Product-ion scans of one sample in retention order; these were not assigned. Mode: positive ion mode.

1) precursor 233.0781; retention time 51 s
99.046:5,
116.002:4,
133.060:4,
136.085:3,
139.069:4,
156.958:5,
163.150:4,
164.034:5,
181.087:4,
181.121:3,
188.094:3,
188.142:3,
194.097:4,
199.098:4,
215.105:4,
215.128:5,
215.161:4,
216.126:4,
217.106:3,
217.148:6,
231.153:3,
233.078:100

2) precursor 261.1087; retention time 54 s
86.098:7,
95.084:8,
123.089:5,
127.041:6,
130.054:12,
132.100:32,
133.105:7,
141.049:5,
183.103:5,
189.112:5,
197.131:10,
198.117:6,
203.053:8,
205.044:5,
225.147:10,
226.972:5,
226.989:5,
227.132:11,
227.164:9,
243.134:21,
244.136:9,
261.110:100

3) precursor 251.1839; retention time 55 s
99.080:11,
115.073:20,
117.091:100,
119.082:12,
120.081:18,
136.065:12,
153.088:10,
162.993:10,
173.092:15,
175.100:11,
175.135:35,
181.131:10,
187.050:9,
209.043:11,
216.130:12,
217.089:13,
227.993:9,
232.096:10,
233.036:12,
234.103:10,
247.131:13,
251.181:60

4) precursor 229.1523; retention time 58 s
86.100:7,
105.033:21,
109.070:5,
116.073:12,
121.099:6,
149.057:47,
150.063:5,
152.068:5,
154.050:6,
157.100:5,
167.076:8,
169.125:5,
181.094:5,
183.109:10,
193.121:11,
205.003:7,
211.096:17,
211.163:9,
212.097:5,
213.112:5,
220.086:5,
229.155:100

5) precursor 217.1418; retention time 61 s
95.050:11,
107.083:11,
112.082:10,
113.079:14,
125.094:11,
135.072:16,
137.094:9,
139.074:19,
159.101:16,
165.094:22,
181.051:9,
181.090:20,
183.102:57,
184.101:30,
189.114:14,
195.096:19,
199.133:12,
201.082:21,
201.111:78,
201.153:12,
202.109:10,
217.141:100

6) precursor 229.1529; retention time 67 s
87.041:4,
105.035:16,
114.096:8,
116.069:11,
132.109:5,
137.094:5,
144.109:5,
149.060:41,
150.060:16,
150.139:4,
151.065:3,
152.116:4,
167.076:4,
169.085:3,
182.155:3,
183.114:20,
185.165:5,
193.119:3,
211.091:12,
212.131:3,
213.104:5,
229.155:100

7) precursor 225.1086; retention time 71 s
99.048:7,
119.082:5,
125.024:10,
127.111:11,
135.080:5,
147.125:10,
149.102:11,
151.110:12,
157.077:7,
160.034:8,
166.128:5,
179.142:5,
189.125:5,
191.144:10,
199.063:10,
206.976:5,
207.062:6,
207.132:15,
209.081:8,
209.150:9,
211.092:5,
225.108:100

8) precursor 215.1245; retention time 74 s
101.059:11,
115.038:4,
123.046:6,
137.092:5,
149.091:7,
158.066:4,
169.084:10,
179.069:8,
181.084:9,
187.130:8,
197.114:6,
199.094:7,
200.049:11,
215.127:100

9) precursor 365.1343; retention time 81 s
99.082:10,
115.073:14,
117.092:11,
118.066:10,
146.057:12,
151.084:10,
157.122:53,
158.123:16,
159.092:9,
175.128:10,
179.092:9,
183.100:16,
185.082:26,
188.071:95,
205.095:46,
211.020:10,
230.097:9,
234.082:12,
337.225:9,
349.261:49,
350.252:9,
365.139:100

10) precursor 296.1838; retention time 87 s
86.095:6,
88.041:6,
97.066:9,
105.064:5,
107.087:6,
114.092:14,
161.128:5,
166.090:7,
167.093:5,
180.097:5,
182.090:7,
183.098:100,
184.099:6,
186.091:5,
190.145:7,
193.994:5,
269.090:5,
277.119:6,
277.167:5,
278.122:13,
279.200:7,
280.128:5

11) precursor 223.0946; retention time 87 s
99.045:4,
115.077:6,
123.021:4,
123.084:5,
123.120:5,
137.059:4,
137.095:5,
137.116:5,
139.098:7,
150.045:5,
163.072:7,
166.081:5,
177.089:4,
178.119:4,
187.106:4,
189.133:5,
195.123:6,
205.106:6,
205.190:4,
206.137:5,
210.100:5,
223.093:100

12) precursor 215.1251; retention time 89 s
86.057:6,
107.088:13,
109.112:6,
123.118:6,
125.091:13,
127.037:6,
135.076:9,
135.151:9,
154.074:11,
154.127:8,
155.068:9,
160.981:6,
171.134:7,
181.041:10,
183.110:7,
196.987:8,
197.042:6,
199.088:7,
199.130:7,
199.154:6,
213.109:9,
215.122:100

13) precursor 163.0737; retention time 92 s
97.026:14,
105.032:33,
105.068:17,
121.063:15,
131.049:17,
138.990:11,
163.073:100

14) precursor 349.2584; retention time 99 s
99.079:17,
101.063:12,
115.072:17,
116.069:11,
144.063:13,
151.040:12,
153.057:26,
154.061:31,
157.122:22,
158.125:25,
173.131:11,
174.148:13,
183.101:21,
185.081:100,
186.085:24,
218.069:15,
233.072:13,
279.143:13,
292.154:14,
329.102:12,
333.289:14,
333.316:12

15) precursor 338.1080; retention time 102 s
117.091:18,
127.072:6,
129.055:7,
131.069:5,
132.059:5,
138.071:9,
143.110:8,
151.101:7,
161.095:6,
181.082:33,
190.073:5,
193.142:7,
206.121:8,
223.097:6,
245.137:5,
257.064:7,
266.070:4,
284.049:5,
319.158:5,
319.275:5,
320.062:5,
338.106:100

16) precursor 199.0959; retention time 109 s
79.060:16,
95.047:11,
99.043:13,
105.038:15,
107.086:14,
109.106:18,
123.041:20,
123.080:15,
125.064:15,
135.081:13,
139.074:12,
140.047:55,
141.052:25,
153.056:19,
153.092:16,
155.070:24,
163.077:12,
165.092:14,
173.079:19,
181.085:38,
183.101:42,
199.092:100

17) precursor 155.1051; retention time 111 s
93.067:8,
95.048:16,
95.089:13,
97.064:11,
99.051:10,
109.065:33,
109.102:22,
110.104:11,
115.113:12,
119.082:11,
119.118:5,
123.043:7,
134.987:6,
136.952:30,
137.059:18,
155.108:100

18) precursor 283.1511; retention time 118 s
95.048:4,
95.088:6,
116.003:6,
127.080:5,
137.058:5,
149.140:4,
163.072:5,
165.089:5,
187.079:5,
187.173:5,
201.084:5,
215.060:5,
219.137:4,
225.109:6,
247.100:5,
247.132:6,
265.141:11,
267.032:5,
267.126:6,
267.159:6,
273.087:6,
283.151:100

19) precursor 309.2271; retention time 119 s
93.069:17,
99.079:17,
101.059:17,
115.072:14,
117.093:98,
120.082:32,
146.109:19,
157.121:82,
164.074:19,
165.023:17,
175.134:40,
193.148:34,
225.075:18,
231.049:29,
232.147:15,
291.214:100,
291.282:17,
292.193:14,
293.192:18,
293.239:38,
307.113:20,
309.224:81

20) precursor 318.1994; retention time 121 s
107.074:15,
116.069:40,
137.074:18,
139.037:17,
150.066:28,
155.113:15,
159.076:34,
181.088:22,
194.052:35,
197.079:33,
200.102:62,
209.079:70,
216.121:18,
217.128:16,
219.100:42,
227.088:32,
263.090:19,
281.103:17,
282.096:24,
302.103:17,
316.213:38,
318.202:100

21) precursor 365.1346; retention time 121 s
99.082:12,
106.053:7,
117.091:8,
151.080:15,
154.053:11,
157.121:12,
167.071:18,
169.062:9,
175.130:13,
185.079:31,
186.085:13,
191.127:10,
196.064:7,
215.162:8,
220.084:8,
231.108:9,
233.169:7,
240.141:7,
261.074:7,
305.143:10,
349.265:17,
365.139:100

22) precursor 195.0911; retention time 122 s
101.057:5,
107.069:6,
109.041:3,
109.063:3,
135.045:4,
135.085:4,
136.045:4,
137.097:4,
138.066:14,
139.071:7,
148.111:4,
161.096:4,
163.076:5,
167.029:7,
177.094:3,
177.113:4,
179.062:7,
195.088:100

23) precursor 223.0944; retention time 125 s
106.036:6,
119.050:5,
119.088:7,
121.099:5,
127.015:5,
135.041:5,
137.072:4,
149.099:4,
163.113:11,
174.064:4,
177.089:7,
178.123:4,
187.129:5,
193.154:5,
197.003:4,
202.048:7,
203.037:5,
205.078:4,
205.117:5,
207.099:6,
207.139:8,
223.094:100

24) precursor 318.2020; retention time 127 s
116.069:14,
149.059:18,
159.077:18,
167.069:8,
178.062:11,
182.056:11,
188.070:15,
194.055:22,
197.079:40,
198.086:8,
200.103:71,
209.082:13,
227.087:25,
251.091:10,
263.087:8,
281.101:31,
299.114:14,
300.196:10,
300.282:9,
301.143:7,
316.212:17,
318.203:100

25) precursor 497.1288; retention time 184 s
85.028:1,
137.059:2,
167.072:2,
177.056:3,
181.049:100,
182.054:14,
183.047:2,
187.112:2,
199.059:11,
211.081:1,
237.085:2,
253.142:8,
267.155:31,
268.161:3,
297.153:3,
325.094:8,
343.102:16,
344.105:3,
494.481:2,
495.181:2,
495.234:2,
495.278:2

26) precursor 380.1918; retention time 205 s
117.093:6,
129.057:4,
137.062:12,
141.090:6,
155.071:6,
171.103:4,
173.080:100,
174.083:10,
181.090:6,
191.089:8,
211.133:5,
217.106:70,
218.111:6,
235.117:17,
236.133:7,
265.156:4,
295.132:5,
327.152:8,
345.153:75,
345.225:4,
346.154:10,
363.164:8

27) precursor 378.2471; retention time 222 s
99.043:30,
101.060:22,
109.068:25,
109.102:16,
121.100:16,
143.104:28,
149.093:19,
153.090:25,
173.130:16,
181.050:16,
227.122:15,
245.138:21,
248.106:24,
279.199:18,
343.212:100,
344.217:19,
359.168:48,
359.224:18,
359.259:19,
361.229:27,
376.215:19,
378.249:19

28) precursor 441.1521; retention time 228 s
99.045:6,
123.042:5,
153.091:8,
171.124:7,
193.156:6,
209.121:5,
213.111:6,
215.125:9,
221.119:5,
233.077:6,
239.143:5,
275.134:6,
291.123:7,
339.116:5,
340.138:5,
398.158:5,
407.194:5,
407.245:6,
409.259:6,
423.243:9,
439.263:31,
441.154:100

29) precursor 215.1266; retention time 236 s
77.008:4,
98.073:6,
107.082:6,
109.102:9,
116.068:4,
123.087:4,
123.112:6,
126.104:4,
133.100:36,
134.105:6,
138.109:4,
151.113:18,
152.113:5,
154.067:5,
160.093:4,
169.126:13,
171.104:4,
179.106:3,
196.105:5,
199.069:4,
199.095:5,
215.124:100

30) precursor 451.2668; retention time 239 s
113.062:3,
173.116:3,
191.106:4,
209.117:3,
227.127:8,
231.134:3,
245.138:5,
251.160:8,
263.122:3,
335.186:7,
391.203:3,
393.229:5,
413.219:5,
415.174:4,
417.258:5,
431.227:7,
433.214:4,
433.258:9,
433.291:3,
435.268:3,
449.251:37,
451.266:100

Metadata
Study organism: Homo sapiens
Mass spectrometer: maXis
Preparation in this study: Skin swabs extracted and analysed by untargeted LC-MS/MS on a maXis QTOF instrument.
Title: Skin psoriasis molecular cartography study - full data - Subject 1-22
